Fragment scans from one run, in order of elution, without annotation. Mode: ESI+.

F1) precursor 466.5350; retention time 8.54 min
Product m/z = 109.102 113.081 116.066 135.124 137.130 209.115 242.180 242.284 244.136 308.335 336.374 405.333 464.299 466.535
rel_int = 116 118 125 131 127 116 170 157 131 121 118 118 177 999

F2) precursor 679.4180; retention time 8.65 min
Product m/z = 145.132 174.094 184.072 185.076 264.269 279.224 392.194 416.178 437.316 473.248 493.316 663.118 677.404 679.415
rel_int = 63 69 705 138 77 59 70 78 59 92 59 64 89 999

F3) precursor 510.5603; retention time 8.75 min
Product m/z = 88.037 125.146 184.074 184.111 201.130 227.179 245.215 282.314 286.309 296.209 317.155 377.301 508.580 510.559
rel_int = 191 161 196 177 156 158 177 548 172 169 158 164 529 999

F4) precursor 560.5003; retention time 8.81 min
Product m/z = 105.073 109.102 121.066 132.068 184.073 191.100 254.277 270.275 277.188 427.823 517.333 517.386 558.546 560.501
rel_int = 78 85 84 80 128 77 122 117 86 105 80 78 109 999

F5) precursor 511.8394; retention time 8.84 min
Product m/z = 84.046 86.094 109.098 132.100 135.115 199.176 215.098 229.113 267.247 310.233 356.244 441.269 508.587 509.587
rel_int = 390 613 605 512 477 469 455 477 390 482 447 486 771 999

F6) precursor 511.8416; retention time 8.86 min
Product m/z = 86.096 130.047 199.181 201.122 209.188 227.171 328.189 338.229 356.243 441.270 455.301 508.583 509.248 509.587
rel_int = 810 710 977 943 610 999 516 821 566 577 577 982 566 926

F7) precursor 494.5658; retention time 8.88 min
Product m/z = 117.053 131.124 162.099 184.072 194.201 195.078 200.099 221.119 242.284 252.749 266.137 268.293 270.336 494.566
rel_int = 30 30 25 52 25 27 24 26 56 26 27 25 28 999

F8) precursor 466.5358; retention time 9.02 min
Product m/z = 95.083 125.069 128.049 135.080 137.095 143.085 184.076 199.060 214.251 226.257 242.285 251.115 324.268 466.535
rel_int = 59 39 39 40 42 39 64 75 66 44 70 43 73 999

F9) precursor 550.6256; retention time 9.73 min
Product m/z = 81.071 111.116 124.999 154.089 200.071 221.111 253.147 268.265 270.275 297.325 309.282 323.213 327.260 550.627
rel_int = 134 139 139 139 150 132 132 130 213 139 139 128 150 999

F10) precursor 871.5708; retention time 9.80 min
Product m/z = 184.073 185.072 300.125 427.400 533.266 560.498 592.263 593.277 594.280 679.268 689.633 868.501 869.674 871.567
rel_int = 999 144 82 95 86 95 123 214 97 97 106 77 87 509

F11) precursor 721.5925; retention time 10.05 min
Product m/z = 95.081 109.105 125.000 184.074 185.077 239.235 265.255 575.511 576.513 577.515 578.518 579.525 718.584
rel_int = 25 36 39 999 121 34 25 31 58 215 144 43 30

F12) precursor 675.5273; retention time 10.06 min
Product m/z = 113.125 138.053 148.037 148.103 149.132 183.984 184.073 185.078 186.075 264.265 338.340 361.315 537.488 672.625
rel_int = 66 66 68 68 115 67 999 73 125 150 111 69 84 99

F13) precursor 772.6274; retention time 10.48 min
Product m/z = 125.001 184.074 185.080 264.270 265.274 282.274 574.556 575.558 592.565 593.564 629.548 631.563 754.619 759.589
rel_int = 44 999 68 145 48 36 135 42 89 41 59 40 38 49

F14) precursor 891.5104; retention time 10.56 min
Product m/z = 165.091 227.203 283.994 299.166 329.244 539.216 591.414 659.454 782.587 887.669 888.665 889.656 889.839 891.509
rel_int = 36 36 39 46 55 36 42 43 36 41 39 37 39 999

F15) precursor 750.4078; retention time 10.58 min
Product m/z = 124.998 146.986 184.073 185.077 387.291 605.551 606.552 607.556 709.383 709.466 710.385 711.387 712.382 748.640
rel_int = 74 50 999 187 105 156 268 57 436 49 369 183 103 49

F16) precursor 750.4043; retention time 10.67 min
Product m/z = 95.084 146.979 184.073 185.075 264.268 387.288 605.547 606.557 607.555 709.379 710.381 711.376 712.379 746.607
rel_int = 54 56 999 144 58 159 166 132 93 407 300 494 103 83

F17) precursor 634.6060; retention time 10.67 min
Product m/z = 101.069 195.066 250.253 253.273 264.268 268.295 282.281 339.294 379.244 415.374 616.623 631.489 631.610 632.598
rel_int = 114 124 129 140 999 109 220 178 116 112 111 125 120 260

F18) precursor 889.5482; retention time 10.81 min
Product m/z = 184.081 193.070 227.202 255.235 283.027 398.197 463.370 609.459 609.562 754.444 840.583 886.600 887.660 889.551
rel_int = 129 74 94 89 127 94 78 87 81 78 105 76 165 999

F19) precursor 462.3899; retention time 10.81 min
Product m/z = 109.069 149.135 154.089 267.170 312.292 325.245 365.316 415.396 416.762 433.334 446.353 459.378 459.476 462.388
rel_int = 637 598 607 715 598 598 617 999 666 607 617 882 607 970

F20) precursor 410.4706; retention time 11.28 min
Product m/z = 95.082 101.073 105.067 115.070 121.105 148.081 179.145 184.074 197.102 212.158 229.251 286.240 313.192 410.470
rel_int = 145 141 126 126 147 141 173 186 143 154 160 154 126 999

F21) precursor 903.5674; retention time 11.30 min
Product m/z = 124.118 184.074 227.211 284.004 307.976 328.228 341.291 539.354 622.324 814.586 841.544 900.650 901.724 903.572
rel_int = 152 164 125 123 123 159 116 123 127 134 118 134 148 999

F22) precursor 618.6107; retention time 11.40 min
Product m/z = 124.088 165.086 241.262 252.269 255.239 262.255 264.269 282.275 291.231 313.277 495.589 615.472 616.582 618.602
rel_int = 238 264 167 235 194 196 999 202 172 161 163 218 161 251

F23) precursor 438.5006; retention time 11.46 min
Product m/z = 82.071 107.083 121.096 127.110 134.061 158.152 233.225 242.280 265.240 323.348 359.330 393.305 397.415 438.501
rel_int = 140 111 138 125 104 119 102 104 108 130 115 128 123 999

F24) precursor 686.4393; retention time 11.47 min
Product m/z = 99.080 177.110 205.106 227.028 280.260 349.154 355.071 356.074 373.199 373.411 617.506 682.969 684.532 686.437
rel_int = 189 294 171 202 181 166 252 171 197 168 263 197 231 999

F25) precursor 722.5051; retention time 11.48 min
Product m/z = 101.073 111.113 119.058 180.779 184.073 185.076 495.260 551.328 578.520 579.526 582.541 664.434 685.431 720.581
rel_int = 47 42 42 49 999 94 49 68 47 152 44 61 407 61

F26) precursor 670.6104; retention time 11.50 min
Product m/z = 121.067 133.080 173.153 252.272 265.273 293.311 339.226 343.269 423.034 536.585 537.578 667.396 668.613 670.606
rel_int = 172 184 210 165 243 174 174 172 169 172 308 258 215 999

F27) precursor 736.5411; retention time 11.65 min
Product m/z = 167.117 184.074 185.082 495.268 591.539 592.529 597.484 599.496 607.391 608.409 663.456 664.382 664.449 734.568
rel_int = 77 999 80 82 93 73 92 73 184 156 96 78 81 99

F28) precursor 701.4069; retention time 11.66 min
Product m/z = 109.100 125.095 133.098 184.073 208.135 211.134 303.142 337.279 341.301 393.317 560.530 607.379 699.573 701.410
rel_int = 153 153 138 550 160 167 144 138 140 203 153 158 160 999

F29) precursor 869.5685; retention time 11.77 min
Product m/z = 89.059 165.112 204.125 206.168 207.124 207.151 208.105 208.171 209.106 209.144 307.088 594.270 671.850 869.572
rel_int = 131 171 102 116 999 152 415 116 112 154 108 114 102 142

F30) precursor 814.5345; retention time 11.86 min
Product m/z = 73.880 86.096 146.980 149.079 149.104 150.101 151.086 152.084 153.100 154.091 184.073 185.077 264.262 812.593
rel_int = 48 73 59 55 69 178 145 85 145 74 999 63 60 66

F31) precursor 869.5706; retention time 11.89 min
Product m/z = 165.114 202.120 202.162 206.103 206.140 206.864 207.124 208.109 208.116 208.127 209.107 209.153 283.013 307.080
rel_int = 197 188 135 168 117 111 999 365 126 287 278 108 115 126

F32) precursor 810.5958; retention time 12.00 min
Product m/z = 58.019 143.078 146.985 148.088 149.083 150.108 151.111 152.090 184.073 264.268 751.523 752.519 808.583 810.596
rel_int = 123 156 160 204 143 167 177 177 999 129 134 121 157 207

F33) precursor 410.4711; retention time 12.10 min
Product m/z = 106.059 108.056 109.063 123.080 124.083 136.075 154.076 184.072 207.130 242.289 264.266 310.230 352.150 410.472
rel_int = 104 120 127 114 118 116 104 287 131 114 112 116 114 999

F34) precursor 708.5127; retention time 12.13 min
Product m/z = 184.074 291.228 439.201 439.310 495.265 496.271 551.328 552.333 607.392 608.392 609.401 663.451 664.457 665.471
rel_int = 142 93 105 82 669 283 999 574 980 362 160 935 374 143

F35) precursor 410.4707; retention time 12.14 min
Product m/z = 125.002 125.082 137.098 147.120 156.135 165.160 185.138 221.114 225.119 298.156 305.296 355.385 369.336 410.472
rel_int = 98 122 95 157 96 99 96 92 98 102 93 92 95 999

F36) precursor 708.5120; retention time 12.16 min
Product m/z = 125.157 439.206 495.267 496.259 551.327 552.337 607.390 608.395 609.399 663.452 664.457 665.453 705.482 706.623
rel_int = 56 93 332 159 450 154 764 298 63 999 234 132 56 59

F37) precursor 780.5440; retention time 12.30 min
Product m/z = 146.981 184.072 185.074 389.368 492.375 575.501 596.466 599.503 663.447 719.467 720.462 723.503 778.540 780.538
rel_int = 131 999 126 82 111 89 97 77 79 80 94 108 104 237

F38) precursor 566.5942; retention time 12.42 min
Product m/z = 97.061 106.073 119.086 236.239 257.166 264.268 265.270 282.278 283.285 284.295 292.300 340.791 564.513 564.634
rel_int = 79 49 48 67 55 999 225 196 87 68 68 48 80 52

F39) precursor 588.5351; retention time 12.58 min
Product m/z = 124.086 165.115 216.182 281.141 293.251 315.205 363.174 466.533 544.502 551.510 561.568 585.511 585.570 588.538
rel_int = 95 88 82 102 81 82 89 79 76 90 84 90 119 999

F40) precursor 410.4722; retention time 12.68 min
Product m/z = 97.102 106.068 109.100 140.072 149.023 158.190 168.075 175.100 184.074 203.142 207.210 265.114 362.264 410.473
rel_int = 126 142 132 122 148 144 120 142 132 134 122 116 120 999

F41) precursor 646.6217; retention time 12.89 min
Product m/z = 105.075 250.250 252.268 262.253 264.269 265.274 282.279 283.281 305.213 600.443 632.635 643.430 644.603 646.625
rel_int = 149 200 220 243 999 222 220 192 202 167 155 163 532 336

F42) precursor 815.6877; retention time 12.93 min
Product m/z = 184.074 185.077 186.079 252.269 264.269 604.600 616.609 617.616 634.611 796.673 811.622 812.613 813.609 813.677
rel_int = 999 283 85 71 163 61 105 54 104 117 75 78 56 60

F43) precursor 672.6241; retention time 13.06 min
Product m/z = 134.063 137.060 209.123 226.256 283.258 311.291 418.235 437.236 509.535 625.581 656.627 667.696 670.601 672.620
rel_int = 181 194 197 257 208 224 178 178 203 186 233 181 266 999

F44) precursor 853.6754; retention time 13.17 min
Product m/z = 184.072 247.168 575.507 577.516 670.610 723.482 782.562 783.565 792.593 794.608 795.611 850.677 851.664 853.672
rel_int = 844 312 702 353 408 329 535 417 319 579 390 552 501 999

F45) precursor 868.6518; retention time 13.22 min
Product m/z = 184.073 207.999 269.119 271.122 338.834 467.537 605.556 606.549 687.623 723.498 775.449 807.593 810.591 811.591
rel_int = 999 212 176 153 148 148 166 171 198 176 146 185 383 420

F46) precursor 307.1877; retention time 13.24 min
Product m/z = 65.084 105.073 124.085 138.100 148.059 148.085 165.112 165.145 166.097 190.097 191.103 207.123 208.159 249.133
rel_int = 170 130 254 172 144 391 303 135 181 460 130 999 157 188

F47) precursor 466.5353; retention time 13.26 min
Product m/z = 86.106 125.999 145.046 148.117 149.127 172.025 184.073 187.000 190.068 213.948 217.056 225.035 365.167 466.534
rel_int = 142 169 151 169 146 144 469 233 155 142 142 146 140 999

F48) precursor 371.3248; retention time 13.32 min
Product m/z = 105.073 123.126 124.096 134.112 141.088 142.095 149.072 162.137 184.063 184.921 233.107 264.271 268.262 369.392
rel_int = 112 148 118 129 126 131 171 162 127 114 124 118 999 179

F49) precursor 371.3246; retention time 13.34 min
Product m/z = 124.086 166.099 206.139 264.280 267.144 268.263 269.267 270.278 313.174 313.210 324.326 324.375 325.337 369.353
rel_int = 157 176 157 172 176 999 216 160 294 235 237 193 193 157

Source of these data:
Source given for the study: Homo sapiens
Instrument: maXis
This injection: food sample: FF13; material: fermented food
Title: CF Sputum vs. Food
Tags: sputum
